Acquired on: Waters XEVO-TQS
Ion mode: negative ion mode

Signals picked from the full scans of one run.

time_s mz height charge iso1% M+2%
482 296.346 3.8e6 - - -
482 125.412 3.3e6 - - -
482 394.546 3.0e6 - - -
482 394.610 2.9e6 - - -
482 206.335 2.8e6 - - -
482 392.177 2.6e6 - - -
482 392.497 2.6e6 - - -
482 385.584 2.3e6 - - -
485 294.681 1.1e7 - - -
485 294.297 8.1e6 - - -
485 292.249 5.9e6 - - -
485 207.488 5.9e6 - - -
485 296.794 5.3e6 - - -
485 207.616 5.3e6 - - -
485 392.625 3.0e6 - - -
487 210.817 2.5e6 - - -
487 306.012 2.5e6 - - -
487 312.286 2.4e6 - - -
490 117.281 9.3e6 - - -
490 117.345 3.6e6 - - -
490 312.990 2.2e6 - - -
493 198.973 5.4e6 - - -
493 198.909 4.8e6 - - -
493 312.926 2.3e6 - - -
493 312.606 1.9e6 - - -
493 305.948 1.3e6 - - -
495 173.236 2.5e6 - - -
495 311.326 2.4e6 - - -
495 338.725 2.3e6 - - -
495 301.851 2.0e6 - - -
498 192.123 6.1e6 - - -
498 191.803 6.0e6 - - -
498 191.931 5.5e6 - - -
498 191.995 5.0e6 - - -
498 172.916 4.1e6 - - -
498 194.812 3.8e6 - - -
498 132.902 3.4e6 - - -
498 191.610 3.3e6 - - -
498 172.788 3.2e6 - - -
498 191.546 3.1e6 - - -
498 164.658 2.3e6 - - -
498 213.185 2.1e6 - - -
501 111.070 9.0e6 - - -
501 110.878 7.4e6 - - -
501 110.750 6.8e6 - - -
501 111.006 6.7e6 - - -
501 110.814 6.7e6 - - -
501 191.867 6.5e6 - - -
501 110.942 6.5e6 - - -
501 111.134 6.3e6 - - -
501 192.059 6.2e6 - - -
501 191.482 5.9e6 - - -
501 192.187 5.6e6 - - -
501 191.739 5.1e6 - - -
501 110.686 5.0e6 - - -
501 110.622 4.3e6 - - -
501 110.558 3.7e6 - - -
501 191.675 3.7e6 - - -
501 295.193 2.9e6 - - -
503 305.820 3.3e6 - - -
503 312.158 2.2e6 - - -
503 312.670 2.1e6 - - -
503 140.713 2.1e6 - - -
503 193.083 1.5e6 - - -
506 296.730 1.0e7 - - -
506 296.666 8.9e6 - - -
506 296.538 8.6e6 - - -
506 296.986 8.3e6 - - -
506 297.050 8.3e6 - - -
506 296.794 7.7e6 - - -
506 296.858 7.2e6 - - -
506 296.474 6.8e6 - - -
506 296.922 6.5e6 - - -
506 297.114 5.7e6 - - -
506 297.178 5.3e6 - - -
506 133.030 3.3e6 - - -
506 297.306 2.3e6 - - -
506 154.990 1.9e6 - - -
509 217.219 2.0e6 - - -
509 178.614 1.7e6 - - -
509 132.582 1.6e6 - - -
511 132.838 2.3e6 - - -
511 95.320 2.1e6 - - -
511 312.222 2.0e6 - - -
511 173.300 1.9e6 - - -
511 133.158 1.8e6 - - -
511 132.646 1.4e6 - - -
514 173.044 3.7e6 - - -
514 165.234 3.1e6 - - -
514 164.722 3.0e6 - - -
514 164.914 2.6e6 - - -
514 223.749 1.8e6 - - -
514 96.473 1.6e6 - - -
514 121.058 1.5e6 - - -
516 165.170 3.6e6 - - -
516 164.786 3.4e6 - - -
516 172.980 3.4e6 - - -
516 165.106 3.1e6 - - -
516 165.042 2.2e6 - - -
516 133.094 2.1e6 - - -
516 132.774 1.9e6 - - -
516 314.334 9.3e5 - - -
519 172.724 4.0e6 - - -
519 119.073 3.2e6 - - -
519 173.108 3.1e6 - - -
519 195.132 1.7e6 - - -
519 252.877 1.4e6 - - -
522 164.850 3.1e6 - - -
522 128.037 1.8e6 - - -
522 127.588 1.6e6 - - -
522 223.877 1.4e6 - - -
524 164.978 2.9e6 - - -
524 165.298 2.2e6 - - -
524 76.881 2.0e6 - - -
527 292.825 2.6e6 - - -
527 164.593 1.8e6 - - -
527 208.896 1.5e6 - - -
527 140.521 1.3e6 - - -
527 325.921 1.3e6 - - -
527 305.948 1.2e6 - - -
530 194.748 2.9e6 - - -
530 303.195 2.9e6 - - -
530 172.532 2.7e6 - - -
530 155.118 1.9e6 - - -
530 303.131 1.4e6 - - -
530 305.500 1.4e6 - - -
532 196.668 2.3e6 - - -
532 154.926 2.2e6 - - -
532 252.941 2.0e6 - - -
532 154.670 1.8e6 - - -
532 196.796 1.8e6 - - -
532 301.723 1.5e6 - - -
532 136.872 1.5e6 - - -
532 127.717 1.5e6 - - -
535 118.881 2.9e6 - - -
535 232.903 2.5e6 - - -
535 195.196 2.5e6 - - -
535 301.787 1.7e6 - - -
535 296.410 1.1e6 - - -
538 194.684 2.1e6 - - -
538 303.964 1.9e6 - - -
538 207.552 1.8e6 - - -
538 196.732 1.7e6 - - -
538 197.052 1.4e6 - - -
538 312.670 1.3e6 - - -
540 133.223 2.4e6 - - -
540 303.259 2.1e6 - - -
540 154.606 1.9e6 - - -
540 232.711 1.7e6 - - -
540 232.967 1.6e6 - - -
540 305.884 1.2e6 - - -
540 314.270 1.2e6 - - -
540 306.012 9.9e5 - - -
543 154.734 2.4e6 - - -
543 214.274 1.9e6 - - -
543 120.994 1.4e6 - - -
545 172.596 2.9e6 - - -
545 293.017 2.3e6 - - -
545 154.862 2.0e6 - - -
545 265.041 1.4e6 - - -
545 314.782 1.2e6 - - -
545 392.817 1.1e6 - - -
551 94.616 5.8e6 - - -
551 232.839 2.2e6 - - -
551 172.468 2.1e6 - - -
551 232.583 1.6e6 - - -
551 197.180 1.5e6 - - -
553 196.860 2.7e6 - - -
553 173.300 2.2e6 - - -
553 155.054 1.9e6 - - -
553 196.924 1.9e6 - - -
556 295.129 1.3e6 - - -
559 94.680 4.9e6 - - -
559 292.312 2.2e6 - - -
559 196.988 2.0e6 - - -
559 207.424 1.2e6 - - -
561 95.192 5.1e6 - - -
561 119.201 2.5e6 - - -
561 95.320 2.2e6 - - -
561 76.497 1.8e6 - - -
561 294.233 1.7e6 - - -
561 217.219 1.4e6 - - -
564 94.744 6.5e6 - - -
564 94.872 6.1e6 - - -
564 61.451 3.1e6 - - -
564 294.297 2.1e6 - - -
564 293.081 1.8e6 - - -
567 95.000 6.9e6 - - -
567 94.936 6.5e6 - - -
567 94.808 6.5e6 - - -
567 94.488 4.7e6 - - -
567 94.552 4.7e6 - - -
567 95.256 4.2e6 - - -
567 77.201 2.1e6 - - -
567 303.900 1.7e6 - - -
569 95.128 5.7e6 - - -
572 216.514 1.9e6 - - -
572 76.625 1.9e6 - - -
572 296.346 1.4e6 - - -
574 94.424 2.5e6 - - -
